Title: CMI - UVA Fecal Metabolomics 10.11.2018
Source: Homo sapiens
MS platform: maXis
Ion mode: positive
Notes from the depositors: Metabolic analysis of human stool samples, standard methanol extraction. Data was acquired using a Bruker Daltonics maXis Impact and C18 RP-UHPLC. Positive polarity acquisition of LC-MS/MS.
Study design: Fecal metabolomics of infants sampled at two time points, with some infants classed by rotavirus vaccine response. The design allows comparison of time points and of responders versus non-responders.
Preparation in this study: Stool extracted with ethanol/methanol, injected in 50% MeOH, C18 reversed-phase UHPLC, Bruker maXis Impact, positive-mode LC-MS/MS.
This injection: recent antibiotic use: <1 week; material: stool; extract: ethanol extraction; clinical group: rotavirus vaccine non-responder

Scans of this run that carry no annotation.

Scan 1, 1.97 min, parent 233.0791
strong (>30%): 84.959 233.081
medium (5-30%): 93.070 95.085 100.966 100.987 102.970 105.034 110.016 113.968 116.962 125.985 133.018 133.089 140.990 144.994 155.104 157.993 158.115 162.968 162.995 163.035 166.956 167.017 169.056 173.008 173.028 180.972 182.980 193.007 194.973 207.984 208.978 215.120 225.029 225.069

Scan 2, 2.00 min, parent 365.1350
strong (>30%): 365.139
medium (5-30%): 116.067 129.991 130.091 149.025 165.011 183.008 191.088 204.976 229.066 249.070 281.003 281.155 312.172 322.999
weak (<5%): 98.062 141.891 148.992 151.148 164.979 165.086 170.078 195.022 218.017 231.061 252.069 265.080 267.174 301.144 307.717 311.165 329.169 345.163 347.174 348.754 363.184

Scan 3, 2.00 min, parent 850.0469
strong (>30%): 808.001
medium (5-30%): 225.931 229.919 245.935 246.922 247.928 248.917 277.927 563.969 675.981 809.005 850.046
weak (<5%): 244.933 319.931 695.984

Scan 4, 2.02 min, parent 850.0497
strong (>30%): 808.003
medium (5-30%): 132.995 175.985 184.964 185.947 212.914 227.925 245.936 246.917 248.919 250.906 256.972 268.016 299.928 319.941 360.885 456.983 460.977 563.968 567.148 592.022 675.987 809.004
weak (<5%): 141.905 181.984 187.946 289.945 313.963 315.952 373.976 391.927 431.951 495.968 543.968 585.070 716.819

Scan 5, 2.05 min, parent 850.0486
strong (>30%): 808.007
medium (5-30%): 210.923 227.926 232.923 243.938 245.936 675.989 809.003
weak (<5%): 271.080 298.909 319.935 580.106

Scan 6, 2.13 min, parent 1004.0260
strong (>30%): 943.997
medium (5-30%): 199.095 227.927 339.817 344.914 344.964 357.796 462.827 538.592 562.035 562.272 563.973 565.973 566.927 670.873 723.860 724.252 739.746 772.004 784.907 789.995 833.438 872.015 901.995 943.404 944.076 944.994 945.077
weak (<5%): 431.971 624.771 743.831 922.039 962.802

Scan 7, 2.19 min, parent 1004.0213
strong (>30%): 943.991
medium (5-30%): 84.079 84.959 135.005 220.024 259.941 353.946 355.985 389.070 399.984 437.914 460.965 486.966 493.467 523.578 621.941 637.946 657.930 661.986 670.056 732.956 733.967 770.773 790.000 856.628 897.927 921.986 923.021 944.998 945.665 945.982 949.506
weak (<5%): 153.047 358.341 633.812 824.641

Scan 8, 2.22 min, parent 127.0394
strong (>30%): 84.959 127.041
medium (5-30%): 82.027 82.062 83.047 86.947 101.031 101.060 102.986 109.031 110.974 116.010 117.947

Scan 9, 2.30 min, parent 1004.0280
strong (>30%): 943.986
medium (5-30%): 88.080 185.041 223.936 242.940 247.932 356.786 369.103 372.781 394.868 407.003 442.005 466.888 477.970 486.991 513.949 575.870 622.037 657.855 667.451 768.518 789.966 826.922 864.763 866.699 884.014 902.001 911.315 921.529 921.969 925.095 944.905 944.963 946.019 950.357 958.288

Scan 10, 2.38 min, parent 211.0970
strong (>30%): 105.033 149.059
medium (5-30%): 84.958 86.096 100.991 114.093 115.096 118.092 118.909 125.005 125.990 128.971 143.995 144.966 146.997 150.063 152.944 162.009 169.049 170.973 171.076 172.998 184.005 190.995 193.013 211.095

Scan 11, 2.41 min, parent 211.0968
strong (>30%): 149.061
medium (5-30%): 78.041 84.961 86.097 89.022 94.061 99.003 99.947 100.995 105.034 122.031 123.006 127.000 129.098 142.985 143.999 145.000 147.071 148.986 150.071 151.043 155.026 164.093 185.035 191.016 192.044 192.101 193.053 211.096
weak (<5%): 98.059

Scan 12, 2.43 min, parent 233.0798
strong (>30%): 84.961 86.095 233.080
medium (5-30%): 81.056 84.079 87.101 98.971 102.968 109.064 118.073 118.089 127.073 129.094 130.963 131.047 131.980 133.078 147.000 147.116 153.089 162.028 162.969 163.030 165.031 173.121 179.006 181.037 183.017 200.138 224.120
weak (<5%): 113.023

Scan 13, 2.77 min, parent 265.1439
strong (>30%): 265.144
medium (5-30%): 86.095 95.028 95.041 107.085 109.065 111.045 119.084 120.081 121.084 123.080 128.061 129.068 133.066 133.101 134.060 137.096 141.066 141.093 145.065 147.084 148.095 149.111 151.081 152.058 159.068 163.105 171.085 173.055 183.114 193.089 195.091 196.069 203.066 216.982 247.132

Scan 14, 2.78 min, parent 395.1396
strong (>30%): 395.141
medium (5-30%): 94.065 99.046 108.046 124.088 135.032 136.077 150.064 152.056 153.058 156.014 186.034 192.102 204.045 229.159 272.063 376.167
weak (<5%): 92.050 93.056 120.086 125.064 151.015 151.043 179.071 181.053 197.076 208.098 209.101 261.047 266.146 281.147 339.124 347.126 376.211 379.184 393.205

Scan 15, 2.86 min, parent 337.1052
strong (>30%): 337.108
medium (5-30%): 89.044 91.054 101.059 112.071 115.084 119.037 120.001 120.080 121.078 125.095 130.062 131.090 133.070 136.112 137.046 143.085 151.047 152.051 163.955 165.137 166.087 170.085 173.112 176.110 177.017 191.077 242.110 251.128 258.086 320.185
weak (<5%): 97.031 139.107 167.056 169.144 303.686

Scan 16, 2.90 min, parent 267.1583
strong (>30%): 267.158
medium (5-30%): 83.050 95.055 105.033 123.075 128.066 130.041 134.101 139.050 145.066 146.071 147.081 152.044 158.078 159.081 165.129 168.061 169.102 170.062 173.056 174.066 178.157 190.062 191.066 191.109 195.149 205.079 206.089 207.101 207.150 209.075 232.144 233.124 244.166 249.094 249.144

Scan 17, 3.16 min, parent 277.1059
strong (>30%): 277.106
medium (5-30%): 107.047 137.043 151.065 221.093
weak (<5%): 76.076 81.057 86.030 86.098 95.080 97.060 103.057 105.032 108.080 111.090 128.061 129.073 131.087 139.011 144.079 151.148 159.119 160.992 165.994 179.072 195.113 198.183 202.118 211.073 232.172 239.158 244.057 248.164 251.094 262.176 267.180

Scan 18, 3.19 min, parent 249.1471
strong (>30%): 247.073 249.147
medium (5-30%): 85.029 88.952 93.068 95.082 105.046 116.988 118.075 121.105 141.067 144.971 147.046 150.052 152.980 154.010 161.026 162.059 163.152 167.088 168.070 171.036 177.007 180.982 183.071 188.146 190.968 197.002 207.055 213.167 215.145 221.112 222.114 230.162 231.133 235.037

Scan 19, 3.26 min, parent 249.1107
strong (>30%): 249.112
medium (5-30%): 84.958 163.110
weak (<5%): 81.070 85.106 93.077 103.053 105.069 117.091 119.086 137.096 140.062 151.109 153.132 154.122 159.118 172.092 173.046 182.051 183.088 190.129 191.185 193.111 195.041 195.088 202.134 205.106 206.101 206.159 208.182 216.038 217.035 218.075 221.044 229.091 241.110

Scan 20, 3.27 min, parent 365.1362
strong (>30%): 145.102 365.139
medium (5-30%): 99.043 99.082 107.089 119.082 125.097 129.063 136.078 138.051 139.115 140.079 151.094 157.101 158.116 163.113 173.079 182.158 189.005 198.089 201.143 206.066 206.167 207.105 225.078 241.075 242.103 247.082 251.064 256.079 282.121 291.123 320.272 326.729 363.183 363.214

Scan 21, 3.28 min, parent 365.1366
strong (>30%): 365.139
medium (5-30%): 77.039 86.096 99.047 105.034 123.042 131.000 139.005 152.063 224.180 226.117 309.204 311.164 322.199 349.216 363.184
weak (<5%): 81.069 84.080 107.086 109.063 131.034 135.100 136.076 140.073 153.003 179.003 181.105 183.103 188.055 239.101 250.176 252.114 267.157 323.174 355.075 363.232

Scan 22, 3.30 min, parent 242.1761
strong (>30%): 242.178
medium (5-30%): 85.065 86.059 105.034 105.071 109.100 113.024 119.081 121.098 123.090 125.095 127.074 137.099 138.011 141.962 147.113 149.051 153.070 159.066 162.101 163.068 164.118 165.068 171.034 171.101 172.992 186.990 189.090 195.113 207.138 223.063 224.163 225.065 225.170 226.211 233.124

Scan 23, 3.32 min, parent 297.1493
strong (>30%): 199.081 219.083 223.073 237.095 279.139 280.145 297.152
medium (5-30%): 79.052 98.981 99.083 107.084 119.073 152.109 153.068 155.085 156.062 159.105 163.070 164.060 165.071 168.055 183.085 203.103 204.090 205.111 210.070 211.079 217.048 232.083 234.162 235.073 238.097 261.126 279.192 285.029 295.238

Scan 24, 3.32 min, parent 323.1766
strong (>30%): 81.067 85.028 91.057 97.099 109.066 109.100 117.074 121.061 132.013 132.062 144.102 146.026 147.082 147.119 155.084 157.062 162.112 200.038 284.154 298.193 305.060 305.174 314.167 315.174 321.170
medium (5-30%): 80.049 93.067 119.083 121.102 143.949 145.104 164.144 234.146 258.074 300.998 320.085

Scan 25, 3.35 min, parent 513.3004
strong (>30%): 513.301
medium (5-30%): 85.028 130.086 157.105 203.182
weak (<5%): 81.071 86.096 92.058 93.069 99.048 105.068 121.102 133.103 144.104 145.052 145.103 161.138 177.113 193.097 204.114 205.118 220.110 273.054 291.121 297.192 310.181 333.176 333.201 337.171 378.271 382.153 409.191 438.064 455.674 496.357 511.255

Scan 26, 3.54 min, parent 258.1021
strong (>30%): 105.033 160.993 163.076 164.080 179.001 197.012 215.023
medium (5-30%): 91.054 95.083 106.036 112.990 115.005 117.000 123.041 130.996 133.057 145.069 162.000 165.083 166.053 177.037 177.068 185.067 189.045 191.059 197.084 206.091 209.071 210.111 216.028 255.052 258.101
weak (<5%): 117.090 165.993 181.001 239.149

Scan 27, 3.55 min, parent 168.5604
strong (>30%): 105.033
medium (5-30%): 77.036 96.993 106.038 112.994 116.012 117.963 131.000 133.023 147.035 149.013 151.032 157.057 166.059
weak (<5%): 115.004

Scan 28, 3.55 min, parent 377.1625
strong (>30%): 258.103
medium (5-30%): 160.989 179.003 197.013 197.085 215.023
weak (<5%): 206.088

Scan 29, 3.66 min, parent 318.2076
strong (>30%): 107.049
medium (5-30%): 106.037 149.061 150.063 170.069 179.075 188.076 189.126 249.087 251.090 267.089 283.173
weak (<5%): 147.079

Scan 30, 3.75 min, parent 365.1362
strong (>30%): 365.138
medium (5-30%): 85.029 99.045 133.110 139.079 142.015 202.168 220.117 243.104 337.063 347.175 363.118 363.223
weak (<5%): 86.095 91.054 100.082 110.065 116.069 125.060 146.072 150.129 183.035 187.192 194.989 221.160 252.163 256.153 262.095 262.144 275.122 276.198 321.163 331.182 334.108 348.232 363.179

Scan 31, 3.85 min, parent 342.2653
strong (>30%): 85.028 163.075 240.231 342.267
medium (5-30%): 95.086 98.976 105.035 113.096 124.082 149.060 164.082 241.237 283.194 285.213 327.171 340.227
weak (<5%): 93.070 107.049 123.110 143.051 145.077 157.052 157.083 163.152 167.112 181.163 195.046 197.019 226.154 257.146 265.123 281.229 323.198 340.259

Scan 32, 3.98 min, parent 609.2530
strong (>30%): 609.250
medium (5-30%): 95.051 99.080 117.075 119.088 121.064 129.069 131.062 133.108 135.121 141.070 143.085 145.062 167.077 179.031 225.122 227.144 274.163 292.166 301.156 306.165 309.140 317.037 351.165 353.184 365.328 383.335 401.348 416.343 429.195 447.704 493.248 549.226 573.354 606.378 607.427

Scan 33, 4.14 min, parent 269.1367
strong (>30%): 269.138
medium (5-30%): 95.085 123.117 265.090
weak (<5%): 103.054 149.010 149.128 153.095 160.013 166.963 168.004 180.006 190.988 195.130 209.082 212.029 217.195 233.072

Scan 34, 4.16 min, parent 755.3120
strong (>30%): 755.307
medium (5-30%): 83.053 91.053 92.059 99.082 109.065 121.065 131.086 140.987 142.075 143.085 155.085 157.102 167.090 169.104 181.099 189.136 195.121 229.126 253.163 313.069 314.181 345.113 373.208 395.126 409.152 455.184 455.216 456.215 515.225 576.235 635.269 677.352 695.260 696.302 753.410

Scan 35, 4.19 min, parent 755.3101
strong (>30%): 755.312
medium (5-30%): 91.052 93.071 105.071 121.062 125.063 128.059 131.087 141.068 150.092 155.084 158.072 161.097 165.069 165.095 171.085 181.095 193.105 195.120 197.111 238.122 241.134 249.110 253.162 254.165 299.141 313.178 314.190 335.165 395.187 455.201 475.174 575.247 635.267 695.292 696.301

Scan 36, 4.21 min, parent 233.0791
strong (>30%): 233.081
medium (5-30%): 84.959 105.032 123.082 160.129 169.015 171.050 175.120 176.096 185.100 193.010 213.082 220.104
weak (<5%): 118.033 119.018 147.117 149.986 162.032 162.953 163.076 183.088 189.098 192.963 197.011

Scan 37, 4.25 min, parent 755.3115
strong (>30%): 755.306
medium (5-30%): 129.070 141.073 169.102 171.111 173.137 176.100 195.120 207.114 211.120 218.112 249.969 253.153 256.049 271.145 292.140 299.143 314.186 314.971 337.121 395.169 425.331 432.949 437.202 450.189 455.211 475.173 515.217 575.242 635.266 695.290 696.285 752.422 753.288 753.483 753.514

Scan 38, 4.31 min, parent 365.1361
strong (>30%): 365.139
medium (5-30%): 83.082 85.024 85.066 105.066 116.110 123.038 125.131 145.093 149.121 159.083 191.085 194.190 197.097 200.118 206.069 247.121 290.162 303.202 320.182 345.244
weak (<5%): 112.953 121.101 125.097 141.091 144.102 161.116 183.117 189.128 192.097 192.879 239.103 240.824 258.083 284.069 363.183

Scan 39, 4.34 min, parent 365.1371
strong (>30%): 365.139
medium (5-30%): 77.006 95.018 121.101 135.021 153.035 156.040 217.076 235.075 251.076 251.103 271.175 307.167 363.215 363.240
weak (<5%): 81.070 85.028 85.062 99.080 111.041 111.115 116.985 147.041 148.086 151.088 172.029 186.060 191.082 206.187 235.181 252.238 266.118 303.052 303.222 322.170 350.260

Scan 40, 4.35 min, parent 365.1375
strong (>30%): 365.139
medium (5-30%): 99.043 113.060 119.045 119.069 120.995 129.072 134.997 135.024 136.035 139.107 151.001 151.102 153.030 154.069 156.881 182.046 183.998 192.044 197.193 202.094 207.137 219.109 230.189 246.113 250.118 251.095 284.028 286.184 291.174 318.136 327.208 327.232 347.263 351.025 363.218
